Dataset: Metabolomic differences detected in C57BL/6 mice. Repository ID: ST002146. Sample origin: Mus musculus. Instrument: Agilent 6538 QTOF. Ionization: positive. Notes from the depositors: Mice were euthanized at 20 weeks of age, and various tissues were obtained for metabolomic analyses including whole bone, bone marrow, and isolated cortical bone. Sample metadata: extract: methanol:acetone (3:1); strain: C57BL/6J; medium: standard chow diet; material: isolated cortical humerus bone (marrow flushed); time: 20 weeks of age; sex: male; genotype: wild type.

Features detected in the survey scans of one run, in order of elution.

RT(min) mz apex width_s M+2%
0.19 198.125 2.4e3 32 -
0.19 128.140 2.3e3 35 -
0.19 269.991 2.0e3 28 -
0.19 171.182 1.6e3 13 -
0.19 104.104 1.5e3 7 -
0.19 413.282 1.4e3 6 -
0.19 118.968 1.3e3 38 -
0.19 399.305 1.2e3 5 -
0.19 974.799 1.1e3 34 -
0.21 134.093 6.0e3 42 -
0.21 167.152 3.2e3 30 -
0.21 291.116 2.4e3 14 -
0.21 254.244 1.4e3 44 -
0.21 276.059 1.2e3 26 -
0.21 352.890 1.1e3 8 -
0.24 148.110 7.4e3 42 -
0.24 702.850 2.6e3 11 -
0.24 101.114 2.1e3 41 -
0.24 289.125 2.0e3 17 -
0.24 268.257 1.6e3 14 -
0.24 260.044 1.3e3 18 -
0.26 566.880 4.1e3 32 -
0.26 161.013 3.9e3 36 -
0.26 270.975 3.5e3 14 -
0.26 288.150 2.0e3 39 -
0.26 178.154 1.6e3 23 -
0.26 368.417 1.1e3 33 -
0.28 175.030 4.9e3 41 -
0.28 498.891 4.7e3 39 -
0.28 231.053 3.3e3 36 -
0.28 312.033 3.1e3 33 -
0.28 331.204 1.6e3 42 -
0.28 227.950 1.4e3 39 -
0.28 205.038 1.4e3 22 -
0.28 284.326 1.3e3 23 -
0.28 455.121 1.2e3 14 -
0.28 166.128 1.2e3 33 -
0.30 255.054 3.7e3 41 -
0.30 164.139 3.4e3 42 -
0.30 291.110 2.7e3 12 -
